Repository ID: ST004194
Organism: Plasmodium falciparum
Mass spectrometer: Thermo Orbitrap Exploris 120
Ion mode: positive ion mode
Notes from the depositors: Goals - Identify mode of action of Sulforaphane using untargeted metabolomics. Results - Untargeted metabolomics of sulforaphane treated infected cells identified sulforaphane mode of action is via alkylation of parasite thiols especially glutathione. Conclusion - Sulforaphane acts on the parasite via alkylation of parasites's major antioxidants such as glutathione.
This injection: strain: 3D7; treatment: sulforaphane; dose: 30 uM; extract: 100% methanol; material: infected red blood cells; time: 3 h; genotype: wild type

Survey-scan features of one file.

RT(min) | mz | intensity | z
2.84 | 773.706 | 2.2e6 | -
2.84 | 780.239 | 1.9e6 | -
2.84 | 651.523 | 1.8e6 | -
2.84 | 763.729 | 1.8e6 | -
2.84 | 822.601 | 1.6e6 | -
2.84 | 631.845 | 1.5e6 | -
2.84 | 743.577 | 1.4e6 | -
2.84 | 754.029 | 1.3e6 | -
2.84 | 724.565 | 1.3e6 | -
2.84 | 698.541 | 1.2e6 | -
2.86 | 672.425 | 2.1e6 | -
2.86 | 676.335 | 1.8e6 | -
2.86 | 632.491 | 1.8e6 | -
2.86 | 672.332 | 1.6e6 | -
2.86 | 744.356 | 1.6e6 | -
2.86 | 719.453 | 1.3e6 | 3
2.86 | 746.970 | 1.1e6 | -
2.87 | 730.459 | 2.0e6 | -
2.87 | 807.629 | 1.3e6 | -
2.87 | 707.246 | 1.2e6 | -
2.89 | 627.497 | 1.9e6 | -
2.89 | 636.313 | 1.9e6 | -
2.89 | 651.412 | 1.7e6 | -
2.89 | 749.472 | 1.7e6 | -
2.89 | 714.782 | 1.6e6 | -
2.89 | 802.252 | 1.3e6 | -
2.89 | 744.803 | 1.0e6 | -
2.89 | 796.749 | 9.0e5 | -
2.90 | 664.238 | 2.3e6 | -
2.90 | 700.665 | 1.5e6 | -
2.90 | 640.132 | 1.2e6 | -
2.90 | 624.487 | 1.1e6 | -
2.92 | 656.233 | 1.6e6 | -
2.92 | 724.679 | 1.3e6 | -
2.92 | 758.615 | 1.1e6 | -
2.92 | 769.593 | 1.0e6 | -
2.93 | 661.418 | 1.7e6 | -
2.95 | 739.687 | 1.6e6 | -
2.95 | 698.039 | 1.5e6 | -
2.95 | 632.218 | 1.5e6 | -
2.95 | 676.528 | 1.3e6 | -
2.95 | 308.280 | 9.2e5 | -
2.95 | 705.526 | 7.9e5 | -
2.96 | 798.601 | 2.2e6 | -
2.96 | 90.067 | 1.5e6 | -
2.96 | 393.286 | 9.0e5 | -
2.98 | 668.330 | 2.0e6 | -
2.98 | 661.307 | 1.5e6 | -
2.98 | 623.094 | 1.2e6 | -
2.98 | 748.529 | 9.2e5 | -
2.98 | 836.544 | 7.3e5 | -
2.98 | 86.729 | 6.4e5 | -
2.99 | 671.202 | 2.1e6 | -
2.99 | 344.280 | 1.7e6 | -
2.99 | 780.365 | 1.2e6 | -
2.99 | 833.588 | 1.1e6 | -
2.99 | 724.455 | 1.0e6 | -
3.01 | 624.305 | 1.7e6 | -
3.01 | 791.244 | 1.5e6 | -
3.01 | 760.501 | 5.8e5 | -
3.02 | 685.544 | 1.8e6 | -
3.02 | 627.899 | 8.6e5 | -
3.02 | 724.656 | 8.1e5 | -
3.02 | 686.572 | 7.2e5 | -
3.04 | 78.176 | 2.2e6 | -
3.04 | 690.563 | 2.0e6 | -
3.04 | 704.998 | 1.2e6 | -
3.04 | 646.520 | 1.2e6 | -
3.04 | 734.796 | 1.2e6 | -
3.04 | 694.038 | 1.0e6 | -
3.04 | 706.844 | 1.0e6 | -
3.04 | 190.148 | 5.5e5 | -
3.05 | 624.395 | 1.4e6 | -
3.05 | 671.313 | 1.3e6 | -
3.05 | 705.445 | 1.3e6 | -
3.05 | 651.190 | 8.5e5 | -
3.07 | 636.311 | 1.9e6 | -
3.07 | 766.576 | 1.4e6 | -
3.07 | 714.783 | 8.1e5 | -
3.08 | 714.895 | 1.6e6 | -
3.08 | 635.544 | 6.8e5 | -
3.10 | 676.547 | 1.9e6 | -
3.10 | 632.308 | 8.6e5 | -
3.12 | 702.563 | 2.0e6 | -
3.12 | 760.513 | 1.4e6 | 1
3.12 | 628.307 | 1.4e6 | -
3.12 | 646.409 | 1.1e6 | -
3.12 | 538.520 | 8.0e5 | -
3.12 | 90.179 | 6.9e5 | -
3.12 | 577.519 | 5.4e5 | -
3.13 | 729.590 | 2.3e6 | -
3.13 | 693.939 | 1.8e6 | -
3.13 | 658.316 | 1.5e6 | -
3.13 | 525.374 | 1.1e6 | -
3.13 | 628.580 | 9.4e5 | -
3.13 | 680.874 | 9.3e5 | -
3.13 | 758.627 | 6.7e5 | -
3.13 | 643.658 | 6.3e5 | -
3.15 | 708.545 | 1.3e6 | -
3.15 | 671.202 | 1.3e6 | -
